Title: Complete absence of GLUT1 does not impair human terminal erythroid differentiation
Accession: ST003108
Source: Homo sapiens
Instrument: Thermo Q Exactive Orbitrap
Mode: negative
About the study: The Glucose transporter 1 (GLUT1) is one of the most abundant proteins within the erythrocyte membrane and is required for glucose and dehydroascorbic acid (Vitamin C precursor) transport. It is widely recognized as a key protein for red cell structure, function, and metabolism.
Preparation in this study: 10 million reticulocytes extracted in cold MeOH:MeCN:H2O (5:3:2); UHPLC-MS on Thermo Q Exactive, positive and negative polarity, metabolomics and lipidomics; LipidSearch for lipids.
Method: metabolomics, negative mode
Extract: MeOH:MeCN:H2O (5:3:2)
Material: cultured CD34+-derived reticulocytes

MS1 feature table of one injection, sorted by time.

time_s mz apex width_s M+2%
48 418.8203 3.8e3 9 -
48 458.8128 3.6e3 9 -
48 400.8883 1.1e4 9 -
48 426.8649 9.4e3 8 -
48 336.8746 9.0e3 8 -
48 416.8622 6.1e3 10 -
48 508.8684 5.1e3 8 -
48 392.8177 4.9e3 5 -
48 462.8022 3.9e3 5 -
48 336.8571 3.7e3 10 -
49 318.8850 3.5e4 10 -
49 292.8821 1.1e4 8 -
49 342.9036 9.8e3 9 -
49 198.0738 6.3e3 5 -
49 526.8000 5.9e3 6 -
49 252.8958 5.1e3 13 -
49 324.8303 5.1e3 9 -
49 210.9175 4.8e3 9 -
49 592.7719 4.1e3 5 -
49 388.8685 4.1e3 13 -
49 432.8101 3.6e3 3 -
49 332.8749 3.6e3 5 -
49 560.8241 3.5e3 6 -
49 218.9493 6.2e4 11 -
49 152.9769 4.2e4 13 -
49 250.8975 3.6e4 13 -
49 274.9163 2.1e4 12 -
49 316.9269 1.7e4 11 -
49 129.9743 1.6e4 9 -
49 168.9510 1.6e4 15 -
49 144.9532 1.5e4 14 -
49 334.8591 1.5e4 10 -
49 258.9422 1.4e4 11 -
49 128.9791 1.1e4 11 -
49 264.9134 1.1e4 14 -
49 240.8687 1.0e4 9 -
49 276.9082 9.8e3 7 -
49 356.8619 8.7e3 12 -
49 108.9005 8.7e3 13 -
49 374.8516 8.3e3 10 -
49 348.8747 7.6e3 8 -
49 110.8975 6.5e3 10 -
49 266.8717 6.2e3 12 -
49 372.8939 6.0e3 6 -
49 172.9847 5.8e3 14 -
49 320.8827 5.7e3 9 -
49 187.0966 5.4e3 9 -
49 410.8909 5.3e3 9 -
49 248.9133 4.7e3 8 -
49 154.9270 4.5e3 12 -
49 294.8792 4.1e3 10 -
49 492.8367 4.1e3 7 -
49 214.8657 4.1e3 12 -
49 330.9426 4.0e3 11 -
49 346.8330 4.0e3 7 -
49 184.9250 3.9e3 11 -
49 500.7975 3.7e3 3 -
49 111.0073 3.5e3 23 -
49 424.9071 3.4e3 5 -
49 269.2120 3.2e3 5 -
49 130.9624 3.2e3 4 -
49 340.9454 2.8e3 10 -
49 86.0232 2.6e3 5 -
50 332.9009 1.4e4 11 -
50 442.8387 8.3e3 8 -
50 215.0321 4.0e3 9 -
50 416.8364 4.0e3 7 -
50 348.8487 3.5e3 8 -
50 142.9949 2.8e3 21 -
50 364.8225 2.6e3 6 -
50 532.8297 2.6e3 6 -
50 259.0731 2.0e4 15 -
50 208.9204 1.5e4 10 -
50 232.9651 1.4e4 16 -
50 358.8777 1.1e4 10 -
50 226.8917 7.0e3 10 -
50 280.8613 6.2e3 11 -
50 311.0240 5.5e3 10 -
50 408.8754 5.0e3 8 -
50 232.9243 4.5e3 6 -
50 222.9362 3.8e3 7 -
50 143.9772 3.1e3 5 -
50 294.8195 2.9e3 17 -
50 350.8327 2.7e3 7 -
50 253.2170 2.6e3 5 -
50 280.8431 2.5e3 13 -
51 100.9631 2.9e4 16 -
51 248.9392 1.7e4 15 -
51 290.8902 1.7e4 12 -
51 224.8945 1.5e4 10 -
51 196.8992 8.2e3 13 -
51 304.9059 6.9e3 16 -
51 372.8358 6.1e3 13 -
51 424.8493 6.1e3 10 -
51 166.0498 5.9e3 7 -
51 146.9818 5.8e3 14 -
51 343.0345 5.8e3 9 -
51 286.8741 4.9e3 13 -
51 327.0607 4.7e3 13 -
51 145.9485 4.5e3 11 -
51 268.8873 4.2e3 9 -
51 100.0024 4.1e3 11 -
51 238.9103 4.1e3 11 -
51 184.9150 4.0e3 11 -
51 396.8544 3.8e3 14 -
51 438.8647 3.5e3 11 -
51 150.9613 3.4e3 17 -
51 322.8717 3.3e3 12 -
51 200.8889 2.9e3 8 -
51 284.9158 2.7e3 7 -
51 340.8880 8.1e3 10 -
51 220.9440 7.6e3 38 -
51 262.8716 4.2e3 20 -
51 272.9580 4.1e3 13 -
51 390.8254 2.4e3 10 -
52 180.9252 7.3e3 16 -
52 166.9353 6.9e3 24 -
52 264.8874 6.7e3 11 -
52 370.8776 4.1e3 17 -
52 306.8641 7.7e3 14 -
52 204.9901 4.9e3 9 -
52 440.8231 4.9e3 11 -
52 168.9720 2.1e3 5 -
52 606.7876 1.8e3 4 -
53 288.8745 1.2e4 18 -
53 90.9342 7.0e3 6 -
53 356.9193 4.9e3 8 -
53 306.8978 3.5e3 9 -
53 480.8157 2.6e3 11 -
53 362.8072 2.4e3 13 -
53 432.8125 2.2e3 8 -
54 94.9790 4.7e4 7 -
54 99.9242 4.3e4 4 -
54 115.9192 3.8e4 5 -
54 190.9541 2.7e4 16 -
54 117.9272 2.4e4 9 -
54 131.0700 1.4e4 10 -
54 189.0160 1.4e4 11 -
54 138.0183 1.3e4 21 -
54 275.0473 1.0e4 14 -
54 272.9007 1.0e4 17 -
54 116.9581 9.9e3 17 -
54 178.9330 9.7e3 37 -
54 134.9243 6.8e3 11 -
54 288.9319 6.8e3 18 -
54 100.9841 6.7e3 30 -
54 304.8485 6.4e3 17 -
54 123.9792 6.3e3 8 -
54 278.8456 5.2e3 13 -
54 118.9502 4.6e3 15 -
54 127.0135 4.5e3 8 -
54 76.9573 4.3e3 14 -
54 171.0264 4.2e3 18 -
54 212.8734 4.0e3 20 -
54 138.9402 3.5e3 21 -
54 144.9743 3.4e3 12 -
54 208.9260 3.2e3 12 -
54 386.8517 3.2e3 6 -
54 182.9222 3.1e3 12 -
54 123.0073 3.0e3 4 -
54 380.8808 2.7e3 12 -
54 166.9740 2.6e3 21 -
54 101.9793 2.6e3 27 -
54 350.8712 2.5e3 7 -
54 254.8843 2.3e3 3 -
54 203.0318 2.1e3 4 -
54 264.8689 2.1e3 9 -
54 206.9282 3.1e4 18 -
54 222.9023 1.6e4 16 -
54 74.9603 9.7e3 12 -
54 160.9483 7.9e3 12 -
54 100.9244 4.4e3 5 -
54 198.8964 3.7e3 16 -
54 262.9549 3.4e3 19 -
54 118.9243 3.0e3 14 -
54 354.9037 2.9e3 13 -
54 318.8644 1.7e3 4 -
55 220.8866 1.3e4 30 -
55 171.9459 1.2e4 7 -
55 162.9589 8.3e3 12 -
55 328.8671 5.9e3 16 -
55 90.9341 4.7e3 2 -
55 318.8382 3.6e3 14 -
55 224.9002 2.7e3 13 -
55 346.9163 2.7e3 12 -
55 381.0114 1.9e3 3 -
55 178.9411 5.7e3 35 -
55 312.8933 4.8e3 19 -
55 302.8902 4.5e3 19 -
55 344.8410 3.8e3 15 -
55 158.9690 3.6e3 22 -
55 266.8847 2.8e3 11 -
55 180.9511 2.4e3 27 -
55 148.9789 2.2e3 7 -
55 667.1410 1.7e3 4 -
56 394.8386 2.7e3 18 -
56 232.9440 1.9e3 12 -
56 258.9159 1.5e3 4 -
57 158.9773 1.3e4 8 -
57 236.9178 3.0e3 9 -
57 290.8594 2.4e3 7 -
57 213.1854 2.2e3 12 -
57 278.9291 2.2e3 9 -
57 184.0475 1.5e3 3 -
57 96.0075 1.5e3 6 -
58 505.9881 5.7e3 28 -
58 90.9343 5.1e3 8 -
58 256.9266 3.8e3 16 -
58 152.9380 3.0e3 24 -
58 166.0498 2.2e3 4 -
58 236.8608 6.1e3 13 -
58 219.0769 4.5e3 8 -
58 173.0809 3.5e3 11 -
58 276.8534 3.4e3 23 -
58 410.8126 2.1e3 12 -
58 334.8122 2.0e3 8 -
58 161.9435 2.0e3 5 -
59 135.9196 2.5e3 15 -
59 161.0208 2.0e3 3 -
59 366.8439 2.7e3 17 -
60 222.8713 4.7e3 31 -
60 240.9104 2.6e3 5 -
60 326.9090 2.2e3 7 -
61 190.0361 4.5e3 12 -
61 342.8253 3.7e3 11 -
61 310.8776 3.7e3 17 -
61 382.8179 3.0e3 16 -
61 146.0447 1.6e3 5 -
61 94.9790 4.1e4 11 -
61 286.9162 4.4e3 33 -
61 198.0400 4.0e3 12 -
61 655.1591 2.4e3 9 -
61 117.9534 1.6e3 4 -
61 378.8398 1.5e3 6 -
61 133.0129 1.5e3 6 -
61 92.9313 1.4e3 5 -
62 232.0587 2.5e3 13 -
62 162.8923 1.4e4 54 -
62 318.8641 2.3e3 5 -
62 184.9493 1.6e3 9 -
63 106.0395 7.7e3 6 -
63 113.0341 2.8e3 6 -
63 129.0179 2.2e3 15 -
63 82.0282 1.8e3 14 -
63 237.8707 1.8e3 7 -
63 132.8988 1.7e3 5 -
63 74.9906 1.6e3 11 -
63 134.9717 4.6e3 22 -
63 286.9367 3.3e3 8 -
64 326.8515 4.5e3 20 -
64 214.9480 3.5e3 16 -
64 239.0772 2.8e3 17 -
64 198.9702 1.8e3 12 -
64 174.8862 1.6e3 11 -
64 156.0654 1.8e3 7 -
64 130.0495 1.8e3 8 -
64 597.0983 1.5e3 3 -
65 272.9317 2.2e3 6 -
65 190.9275 2.2e4 8 -
65 118.9293 6.6e3 7 -
65 106.9422 2.5e3 15 -
65 640.1288 2.1e3 7 -
65 154.9950 1.4e3 4 -
66 256.9590 3.5e3 24 -
66 103.9187 3.0e3 5 -
66 158.9577 2.5e3 14 -
66 258.9160 2.2e3 7 -
66 141.0180 1.9e3 11 -
66 152.9036 1.7e3 4 -
66 112.0389 1.6e3 11 -
66 146.9374 2.4e4 9 -
66 118.9423 2.8e3 11 -
66 280.8429 1.7e3 9 -
66 171.0652 1.5e3 7 -
67 160.9531 3.2e4 8 -
67 204.9433 2.6e4 8 -
67 174.9688 1.7e4 6 -
67 218.9590 1.1e4 9 -
67 232.9748 8.8e3 9 -
67 240.9107 7.2e3 9 -
67 116.9630 7.0e3 7 -
67 102.9472 6.7e3 6 -
67 132.8665 6.6e3 3 -
67 254.9262 6.2e3 6 -
67 176.9485 4.2e3 15 -
67 134.8636 3.7e3 3 -
67 729.1780 3.6e3 10 -
67 212.9155 3.6e3 11 -
67 132.9580 3.3e3 7 -
67 222.8848 2.0e3 13 -
67 180.8987 2.0e3 3 -
67 190.9639 1.9e3 7 -
67 134.9373 1.9e3 10 -
67 196.8940 1.7e3 11 -
67 87.9237 1.5e3 3 -
67 581.1402 2.1e3 11 -
67 184.9492 1.8e3 6 -
67 102.9612 1.6e3 6 -
68 142.0190 1.9e3 13 -
68 254.9970 1.9e3 17 -
68 150.0007 1.9e3 5 -
68 266.8842 1.6e3 4 -
68 204.9125 1.1e4 35 -
68 159.8927 9.9e3 54 -
68 260.8795 8.0e3 33 -
68 116.9194 6.6e3 25 -
68 228.9638 3.3e3 28 -
68 260.8485 2.4e3 39 -
68 326.9089 2.0e3 21 -
68 683.1720 1.9e3 7 -
68 262.0912 1.8e3 7 -
68 144.9145 1.7e3 11 -
68 184.0476 1.7e3 5 -
68 129.9616 1.6e3 5 -
69 115.9192 5.4e4 24 -
69 143.9143 1.1e4 14 -
69 164.9559 7.9e3 15 -
69 200.9231 3.4e3 27 -
69 163.0389 1.9e3 14 -
69 216.8973 1.8e3 15 -
69 212.9780 1.7e3 20 -
69 96.9760 1.5e3 8 -
70 146.9599 2.5e4 17 -
70 114.9326 1.4e4 35 -
70 144.9222 8.4e3 18 -
70 164.8943 6.4e3 51 -
70 118.9294 4.7e3 7 -
70 132.9449 3.8e3 3 -
70 242.9432 3.2e3 22 -
70 158.9379 2.6e3 13 -
70 203.9900 2.3e3 4 -
70 140.9848 2.0e3 12 -
70 198.9617 1.7e3 5 -
70 310.9097 1.4e3 3 -
70 164.0706 1.9e4 13 -
70 261.0878 8.4e3 13 -
70 171.9458 5.2e3 13 -
70 172.9280 2.2e3 17 -
70 166.9093 2.0e3 13 -
71 161.8929 6.7e3 54 -
71 238.9004 2.1e3 15 -
71 270.9747 1.9e3 22 -
71 212.9860 1.5e3 13 -
72 150.8883 6.7e3 8 -
72 154.8832 2.2e3 25 -
72 350.8702 2.0e3 26 -
72 146.9956 2.0e3 13 -
72 183.1017 1.7e3 21 -
72 102.9320 1.7e3 10 -
72 262.8779 1.6e3 7 -
72 188.9385 3.4e3 39 -
72 74.9920 2.3e3 9 -
72 240.9450 1.8e3 8 -
72 95.9841 1.7e3 6 -
72 133.0129 1.6e3 7 -
73 165.0739 2.7e3 12 -
73 803.1064 1.6e3 7 -
73 134.9716 5.1e3 5 -
73 307.1122 4.3e3 6 -
73 95.9786 3.2e3 31 -
73 159.9380 2.0e3 18 -
73 117.9177 1.6e3 8 -
73 148.9378 1.5e3 6 -
74 150.9460 3.9e3 15 -
74 178.9481 2.2e3 17 -
74 131.0336 1.8e3 10 -
74 108.9224 1.6e3 9 -
74 146.9599 2.4e4 7 -
74 132.9804 5.5e3 19 -
74 132.9450 3.0e3 12 -
74 276.8225 2.2e3 15 -
74 264.8875 2.1e3 5 -
75 146.9374 1.5e4 5 -
75 432.8152 2.1e3 9 -
75 87.0436 1.9e3 4 -
75 145.0494 1.7e3 13 -
75 145.0314 1.7e3 7 -
75 226.9311 1.6e3 10 -
76 252.9252 1.4e3 7 -
77 394.8383 1.7e3 6 -
77 115.0022 1.4e3 8 -
78 244.9054 9.0e3 36 -
78 176.9349 2.3e3 13 -
78 214.9389 2.0e3 26 -
78 198.9702 1.6e3 4 -
78 280.8614 1.6e3 9 -
78 266.9411 1.5e3 9 -
78 184.9492 1.5e3 7 -
78 113.0342 1.8e3 21 -
79 122.9661 2.9e3 26 -
79 74.9918 2.7e3 7 -
79 149.0596 1.6e3 11 -
79 278.9027 1.7e3 5 -
80 110.0233 2.6e3 20 -
80 893.1554 1.5e3 8 -
81 227.1649 1.8e3 6 -
81 747.1357 1.9e3 12 -
81 96.0075 1.8e3 17 -
82 80.9152 9.2e3 2 -
82 78.9173 6.9e3 3 -
